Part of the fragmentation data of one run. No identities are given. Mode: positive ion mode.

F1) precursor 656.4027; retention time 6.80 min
m/e;norm. int. (%)
656.4042;100
590.3636;7
307.2624;5
590.8594;5
309.2683;3
308.2662;2
133.0865;2
591.3817;2
262.9252;2
653.3923;2
200.9508;2

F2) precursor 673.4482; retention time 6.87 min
m/e;norm. int. (%)
673.4495;100
607.8713;3
607.3657;3
227.1983;3
200.9519;2
158.9612;1

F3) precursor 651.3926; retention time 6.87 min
m/e;norm. int. (%)
651.3932;100
585.3513;17
307.2617;10
227.2039;7
585.8501;6
586.3511;3
308.2727;3

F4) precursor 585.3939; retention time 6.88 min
m/e;norm. int. (%)
227.2002;100
519.8158;27
519.3118;23
89.0606;16
228.2044;15
582.3446;14
558.0066;8
583.3129;6
133.0837;6

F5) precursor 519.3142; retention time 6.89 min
m/e;norm. int. (%)
519.3136;100
227.2008;14
228.2043;2
516.3054;1

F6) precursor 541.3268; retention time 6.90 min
m/e;norm. int. (%)
541.3268;100
227.2001;9
475.2884;3
228.2050;2
475.7887;2

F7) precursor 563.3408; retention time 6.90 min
m/e;norm. int. (%)
563.3395;100
497.3012;17
497.8053;8
227.1992;6
453.2726;6
453.7740;2
498.3035;2
475.7923;2
475.2902;1
307.2619;1
505.2856;1
228.2038;1
560.3382;1
226.9501;1

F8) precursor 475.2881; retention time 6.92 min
m/e;norm. int. (%)
475.2874;100
227.2006;20
228.2040;4
472.2809;1
472.7790;1

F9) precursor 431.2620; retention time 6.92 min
m/e;norm. int. (%)
431.2613;100
227.2007;81
228.2037;15
89.0605;8
174.0723;6
428.7556;6
428.2514;5
196.0854;4
133.0873;3

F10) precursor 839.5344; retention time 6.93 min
m/e;norm. int. (%)
839.5344;100

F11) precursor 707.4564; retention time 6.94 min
m/e;norm. int. (%)
707.4564;100
707.8120;1
707.9037;1

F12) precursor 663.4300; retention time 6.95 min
m/e;norm. int. (%)
663.4303;100
663.7741;1
663.8644;1

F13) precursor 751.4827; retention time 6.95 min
m/e;norm. int. (%)
751.4822;100

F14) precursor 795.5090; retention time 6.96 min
m/e;norm. int. (%)
795.5085;100
663.4281;3
619.4032;1
664.4345;1
227.2016;1

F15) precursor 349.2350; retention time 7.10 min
m/e;norm. int. (%)
349.2346;100
349.1856;17

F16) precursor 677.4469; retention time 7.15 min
m/e;norm. int. (%)
677.4435;100
200.9531;5
226.9512;4
158.9636;3
128.9528;3
216.9228;2
674.3794;2

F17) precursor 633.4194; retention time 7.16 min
m/e;norm. int. (%)
633.4202;100
226.9502;5
158.9642;3

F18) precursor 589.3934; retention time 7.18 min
m/e;norm. int. (%)
589.3909;100
533.1246;3
586.0530;2

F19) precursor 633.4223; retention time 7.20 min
m/e;norm. int. (%)
633.4183;100
158.9637;12
128.9560;5

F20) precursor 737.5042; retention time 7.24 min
m/e;norm. int. (%)
737.5023;100
264.9319;1
200.9517;1
226.9535;1

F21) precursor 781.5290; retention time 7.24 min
m/e;norm. int. (%)
781.5289;100
226.9531;5
307.2655;3
158.9663;3

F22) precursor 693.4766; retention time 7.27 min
m/e;norm. int. (%)
693.4756;100
158.9649;6
226.9489;6
216.9218;3
691.4005;2

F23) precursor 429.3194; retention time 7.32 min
m/e;norm. int. (%)
429.3187;100
311.2953;20
312.3007;6
158.9642;2
226.9508;1

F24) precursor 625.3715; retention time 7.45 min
m/e;norm. int. (%)
622.0283;100
623.0319;27
540.0063;12
477.9884;6
558.0167;4

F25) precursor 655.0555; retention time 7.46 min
m/e;norm. int. (%)
655.0570;100
611.0271;30
610.6903;26
200.9509;11
158.9656;9
226.9504;9
611.6937;8
611.3618;7

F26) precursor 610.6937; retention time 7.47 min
m/e;norm. int. (%)
610.6936;100
200.9510;18
307.2668;7
580.3470;7
566.6669;4
89.0583;4
481.2582;4
607.8896;3
607.4228;3

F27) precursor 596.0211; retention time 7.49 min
m/e;norm. int. (%)
596.0176;100
200.9543;9
551.9943;7
158.9621;5
128.9539;5
307.2657;5
552.3241;3
563.8665;3

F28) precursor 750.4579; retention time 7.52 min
m/e;norm. int. (%)
750.4557;100
307.2619;4
216.9224;2
684.4135;2
89.0591;2
633.4407;2
177.1107;2
226.9536;1
145.0871;1
218.9195;1
200.9512;1
158.9612;1
421.2690;1

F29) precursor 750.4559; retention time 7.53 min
m/e;norm. int. (%)
750.4548;100
307.2607;4
226.9514;3
158.9650;1
216.9231;1
684.4172;1
684.9160;1
89.0583;1
90.9756;1
633.4296;1
221.1415;1
308.2722;1
177.1151;1

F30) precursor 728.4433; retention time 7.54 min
m/e;norm. int. (%)
728.4427;100
307.2628;4
662.8955;2
308.2691;1
662.4006;1
226.9563;1
725.4156;1
724.7787;1
158.9641;1
89.0585;1
692.4122;1

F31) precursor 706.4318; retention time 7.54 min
m/e;norm. int. (%)
706.4286;100
307.2620;5
226.9513;2
133.0842;2
158.9653;2
200.9488;2
644.0012;1
645.0064;1
216.9207;1
670.4083;1

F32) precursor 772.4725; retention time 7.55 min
m/e;norm. int. (%)
772.4676;100
226.9506;8
706.4267;6
706.9304;6
707.4349;3
307.2632;3
158.9615;2
216.9250;2
200.9574;2
431.9120;2
728.4454;1
770.4754;1

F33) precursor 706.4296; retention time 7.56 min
m/e;norm. int. (%)
706.4278;100
307.2632;3
644.0160;3
226.9517;3
158.9650;2
640.3961;1
90.9775;1
680.4045;1
507.2665;1

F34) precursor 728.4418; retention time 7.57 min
m/e;norm. int. (%)
728.4404;100
662.9018;4
307.2643;4
662.4027;3
158.9653;2
255.2346;2
507.2718;2
226.9506;2
724.7707;2
262.9178;2
680.0652;1

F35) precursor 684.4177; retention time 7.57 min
m/e;norm. int. (%)
684.4159;100
307.2659;4
507.2744;4
226.9493;2
648.3817;2
80.9486;2
508.2835;2
216.9237;2
308.2614;2
682.4147;1
200.9549;1
618.8957;1

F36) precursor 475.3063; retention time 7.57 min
m/e;norm. int. (%)
475.3067;100
200.9541;6

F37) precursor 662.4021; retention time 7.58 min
m/e;norm. int. (%)
662.4021;100
307.2666;4
200.9517;3
308.2671;2
659.4235;2
116.8977;2

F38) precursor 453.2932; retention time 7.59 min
m/e;norm. int. (%)
453.2921;100

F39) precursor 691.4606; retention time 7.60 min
m/e;norm. int. (%)
691.4603;100
688.4644;2
662.4044;1
226.9487;1
662.8994;1
216.9223;1

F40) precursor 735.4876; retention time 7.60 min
m/e;norm. int. (%)
735.4868;100
200.9524;8
226.9485;5
305.2459;5
706.4285;5
706.9319;3
216.9240;3
709.4230;3
128.9552;3

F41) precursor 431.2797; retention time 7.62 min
m/e;norm. int. (%)
431.2781;100
311.2979;15
90.9763;12
373.2324;8
158.9658;8
372.1634;7
128.9537;6

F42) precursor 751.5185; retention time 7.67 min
m/e;norm. int. (%)
751.5178;100
751.3411;1

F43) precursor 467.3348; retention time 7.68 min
m/e;norm. int. (%)
467.3329;100
225.0552;3

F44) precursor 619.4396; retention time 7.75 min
m/e;norm. int. (%)
619.4402;100
540.0078;33
477.9889;12
558.0169;11
475.9952;7
455.9879;6
393.9721;6
415.9732;5
413.9771;4
331.9539;4
351.9599;3
289.9441;3
457.9822;2
541.0079;2
333.9510;2
287.9490;2
290.9275;2
395.9637;2
353.9548;1
373.9640;1
559.0215;1

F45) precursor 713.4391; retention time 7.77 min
m/e;norm. int. (%)
713.4357;100
519.2629;7
200.9512;5
158.9646;5
647.3951;5
647.9066;4
226.9552;4
360.8556;4

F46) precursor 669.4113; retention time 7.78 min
m/e;norm. int. (%)
669.4105;100
200.9513;2
226.9490;1
216.9218;1
177.1164;1
667.4287;1
533.1305;1

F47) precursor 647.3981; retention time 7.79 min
m/e;norm. int. (%)
647.3975;100
307.2638;1
393.2990;1
226.9494;1
507.2838;1
644.0046;1
158.9619;1
102.0675;1

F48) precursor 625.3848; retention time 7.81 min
m/e;norm. int. (%)
622.0282;100
625.3842;30
623.0320;24
540.0054;13
477.9890;4

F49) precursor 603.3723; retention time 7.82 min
m/e;norm. int. (%)
603.3716;100
307.2651;1
200.9523;1
95.0869;1

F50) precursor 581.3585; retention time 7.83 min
m/e;norm. int. (%)
581.3586;100
307.2644;1

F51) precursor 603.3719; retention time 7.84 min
m/e;norm. int. (%)
603.3717;100
537.8345;3
537.3290;3
538.3367;1
200.9564;1
307.2631;1
90.9766;1
133.0851;1

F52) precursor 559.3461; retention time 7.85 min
m/e;norm. int. (%)
559.3451;100
307.2642;2
308.2672;1

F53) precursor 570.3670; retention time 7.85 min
m/e;norm. int. (%)
537.3324;100
537.8318;52
538.3332;25
538.8394;8
307.2643;5
226.9505;4

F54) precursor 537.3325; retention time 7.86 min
m/e;norm. int. (%)
537.3315;100
307.2634;2

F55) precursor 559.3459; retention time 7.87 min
m/e;norm. int. (%)
559.3447;100
216.9223;1
226.9510;1
307.2657;1
158.9628;1
90.9756;1
109.1019;1

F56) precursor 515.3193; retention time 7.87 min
m/e;norm. int. (%)
515.3179;100
307.2614;2
308.2652;1
133.0861;1

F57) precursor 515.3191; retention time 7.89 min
m/e;norm. int. (%)
515.3179;100
307.2618;1

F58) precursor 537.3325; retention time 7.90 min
m/e;norm. int. (%)
537.3312;100
200.9525;8
471.2956;5

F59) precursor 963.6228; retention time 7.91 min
m/e;norm. int. (%)
963.6216;100
226.9525;1
307.2642;1
961.5984;1

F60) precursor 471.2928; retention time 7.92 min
m/e;norm. int. (%)
471.2918;100
200.9507;4
307.2629;3
216.9216;2
140.0665;2

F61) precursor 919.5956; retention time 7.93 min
m/e;norm. int. (%)
919.5957;100
919.4456;1

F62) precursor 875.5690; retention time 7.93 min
m/e;norm. int. (%)
875.5703;100

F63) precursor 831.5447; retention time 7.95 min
m/e;norm. int. (%)
831.5441;100

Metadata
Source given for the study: Marine Sediment
Acquired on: impact
Material: marine reef sediment
Extract: 50% methanol
Method: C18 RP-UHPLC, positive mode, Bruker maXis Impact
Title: SEED Sediment Samples Dec 2018
Tags: Marine Sediment, Reef, Soil
